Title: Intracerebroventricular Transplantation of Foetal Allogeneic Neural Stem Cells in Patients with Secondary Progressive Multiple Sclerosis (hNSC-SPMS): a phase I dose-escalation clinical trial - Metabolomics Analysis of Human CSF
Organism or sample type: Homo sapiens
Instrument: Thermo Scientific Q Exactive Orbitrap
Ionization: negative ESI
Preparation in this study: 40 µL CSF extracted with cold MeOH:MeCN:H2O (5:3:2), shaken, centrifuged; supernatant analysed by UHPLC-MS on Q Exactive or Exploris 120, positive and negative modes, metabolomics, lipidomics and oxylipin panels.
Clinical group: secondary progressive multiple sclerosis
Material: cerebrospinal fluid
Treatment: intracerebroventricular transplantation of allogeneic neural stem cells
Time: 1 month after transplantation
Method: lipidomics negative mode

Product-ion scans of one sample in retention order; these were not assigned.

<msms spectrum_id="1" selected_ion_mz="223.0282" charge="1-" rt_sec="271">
<m_z>59.0123 61.9869 74.9894 92.9999 141.0155 149.0086 206.9966 220.0675 223.0280</m_z>
<RelativeIntensity>2 1 3 4 1 4 2 1 100</RelativeIntensity>
</msms>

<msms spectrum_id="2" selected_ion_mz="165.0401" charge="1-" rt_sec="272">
<m_z>74.9892 91.0207 92.9999 149.0085 165.0400</m_z>
<RelativeIntensity>5 4 7 100 16</RelativeIntensity>
</msms>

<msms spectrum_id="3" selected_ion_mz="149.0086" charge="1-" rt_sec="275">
<m_z>65.0131 65.9971 74.9893 87.0558 93.0001 149.0085</m_z>
<RelativeIntensity>6 7 4 4 7 100</RelativeIntensity>
</msms>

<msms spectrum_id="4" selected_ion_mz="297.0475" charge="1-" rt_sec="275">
<m_z>112.8711 131.1325 142.0512 149.0081 225.9995 264.9842 297.0468</m_z>
<RelativeIntensity>20 20 24 53 24 26 100</RelativeIntensity>
</msms>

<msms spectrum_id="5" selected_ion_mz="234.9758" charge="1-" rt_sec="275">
<m_z>59.0124 148.9381 207.9518</m_z>
<RelativeIntensity>100 3 8</RelativeIntensity>
</msms>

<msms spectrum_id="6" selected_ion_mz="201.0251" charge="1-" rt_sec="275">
<m_z>59.0124 157.0347 159.0139 201.0249</m_z>
<RelativeIntensity>100 4 6 12</RelativeIntensity>
</msms>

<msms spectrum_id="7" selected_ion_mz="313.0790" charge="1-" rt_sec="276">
<m_z>74.9894 91.0207 93.0000 223.0278</m_z>
<RelativeIntensity>10 100 14 7</RelativeIntensity>
</msms>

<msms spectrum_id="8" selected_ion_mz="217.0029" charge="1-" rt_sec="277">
<m_z>59.0124 174.9916 217.0026</m_z>
<RelativeIntensity>100 38 15</RelativeIntensity>
</msms>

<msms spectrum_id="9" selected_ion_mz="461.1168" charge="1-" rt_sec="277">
<m_z>89.0414 281.0157 282.9950 339.0028 355.0346 371.0662 445.0836 461.1193</m_z>
<RelativeIntensity>79 26 7 15 7 100 9 4</RelativeIntensity>
</msms>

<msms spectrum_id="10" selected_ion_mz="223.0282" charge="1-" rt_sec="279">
<m_z>59.0124 61.9869 74.9893 93.0000 149.0089 206.9969 223.0280</m_z>
<RelativeIntensity>1 1 4 3 4 2 100</RelativeIntensity>
</msms>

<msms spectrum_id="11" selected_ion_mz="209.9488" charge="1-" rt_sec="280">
<m_z>61.9869 209.9485</m_z>
<RelativeIntensity>100 39</RelativeIntensity>
</msms>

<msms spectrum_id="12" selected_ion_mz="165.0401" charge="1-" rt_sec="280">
<m_z>74.9893 91.0206 93.0001 149.0085 165.0400</m_z>
<RelativeIntensity>4 4 7 100 16</RelativeIntensity>
</msms>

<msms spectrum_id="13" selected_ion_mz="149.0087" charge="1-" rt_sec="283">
<m_z>59.9760 91.0861 93.0002 97.0920 103.9682 104.8789 149.0086</m_z>
<RelativeIntensity>3 4 10 3 4 4 100</RelativeIntensity>
</msms>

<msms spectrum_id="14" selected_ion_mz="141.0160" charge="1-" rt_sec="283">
<m_z>59.0124</m_z>
<RelativeIntensity>100</RelativeIntensity>
</msms>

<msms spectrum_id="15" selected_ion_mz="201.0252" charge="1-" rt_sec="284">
<m_z>59.0124 157.0346 159.0140 201.0251</m_z>
<RelativeIntensity>100 6 5 12</RelativeIntensity>
</msms>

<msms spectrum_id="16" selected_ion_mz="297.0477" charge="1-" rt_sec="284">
<m_z>149.0083 264.9849 281.0165 297.0476</m_z>
<RelativeIntensity>73 37 17 100</RelativeIntensity>
</msms>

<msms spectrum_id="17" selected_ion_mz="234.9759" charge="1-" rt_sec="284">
<m_z>59.0124 148.9382 207.9516</m_z>
<RelativeIntensity>100 3 4</RelativeIntensity>
</msms>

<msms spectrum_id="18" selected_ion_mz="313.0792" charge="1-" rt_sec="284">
<m_z>74.9893 91.0207 93.0000 223.0287</m_z>
<RelativeIntensity>9 100 14 3</RelativeIntensity>
</msms>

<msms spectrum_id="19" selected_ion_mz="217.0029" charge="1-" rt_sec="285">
<m_z>59.0124 103.9863 156.0973 174.9916 217.0027</m_z>
<RelativeIntensity>100 4 4 41 13</RelativeIntensity>
</msms>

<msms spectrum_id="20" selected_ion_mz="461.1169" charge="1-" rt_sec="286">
<m_z>89.0414 281.0160 282.9959 339.0038 355.0349 371.0661 445.0845 461.1200</m_z>
<RelativeIntensity>80 32 8 14 6 100 8 3</RelativeIntensity>
</msms>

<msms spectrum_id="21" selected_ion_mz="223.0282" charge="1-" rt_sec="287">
<m_z>59.0125 74.9894 93.0000 149.0084 206.9964 223.0281</m_z>
<RelativeIntensity>1 4 3 4 3 100</RelativeIntensity>
</msms>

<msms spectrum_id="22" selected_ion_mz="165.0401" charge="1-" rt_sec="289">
<m_z>74.9893 91.0206 92.9999 149.0085 165.0399</m_z>
<RelativeIntensity>5 4 7 100 15</RelativeIntensity>
</msms>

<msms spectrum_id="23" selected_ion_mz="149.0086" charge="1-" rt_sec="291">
<m_z>51.0323 65.0130 89.9453 93.0000 149.0085</m_z>
<RelativeIntensity>3 4 3 5 100</RelativeIntensity>
</msms>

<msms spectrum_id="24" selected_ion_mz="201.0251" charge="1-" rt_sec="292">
<m_z>59.0124 157.0355 158.8920 159.0140 201.0253</m_z>
<RelativeIntensity>100 3 5 6 8</RelativeIntensity>
</msms>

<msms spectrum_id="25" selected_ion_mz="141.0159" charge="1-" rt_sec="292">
<m_z>59.0124</m_z>
<RelativeIntensity>100</RelativeIntensity>
</msms>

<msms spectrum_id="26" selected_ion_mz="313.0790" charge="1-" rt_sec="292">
<m_z>74.9894 91.0207 93.0000 223.0283 297.0475</m_z>
<RelativeIntensity>10 100 15 4 6</RelativeIntensity>
</msms>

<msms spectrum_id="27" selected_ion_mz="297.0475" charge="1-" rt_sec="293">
<m_z>59.0138 149.0090 240.0419 264.9848 297.0477</m_z>
<RelativeIntensity>16 57 21 43 100</RelativeIntensity>
</msms>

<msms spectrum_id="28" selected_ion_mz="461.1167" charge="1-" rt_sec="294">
<m_z>89.0414 264.9849 281.0157 282.9952 339.0037 355.0356 371.0659 375.0239 445.0859</m_z>
<RelativeIntensity>83 5 28 5 14 7 100 4 9</RelativeIntensity>
</msms>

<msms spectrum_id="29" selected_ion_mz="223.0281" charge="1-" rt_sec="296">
<m_z>59.0122 74.9893 92.9999 149.0089 206.9966 223.0280</m_z>
<RelativeIntensity>1 4 4 3 2 100</RelativeIntensity>
</msms>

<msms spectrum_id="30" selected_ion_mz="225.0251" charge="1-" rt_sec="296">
<m_z>56.4498 59.4940 64.7679 108.8380 130.8792 225.0251</m_z>
<RelativeIntensity>4 3 4 5 4 100</RelativeIntensity>
</msms>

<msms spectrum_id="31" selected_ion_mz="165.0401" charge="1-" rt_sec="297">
<m_z>74.9893 91.0206 92.9999 149.0086 165.0400</m_z>
<RelativeIntensity>5 5 7 100 17</RelativeIntensity>
</msms>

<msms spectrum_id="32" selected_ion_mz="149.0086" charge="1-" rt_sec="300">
<m_z>65.0131 65.9970 67.0290 91.0290 93.0000 107.0597 131.0603 149.0085</m_z>
<RelativeIntensity>12 11 4 7 7 5 7 100</RelativeIntensity>
</msms>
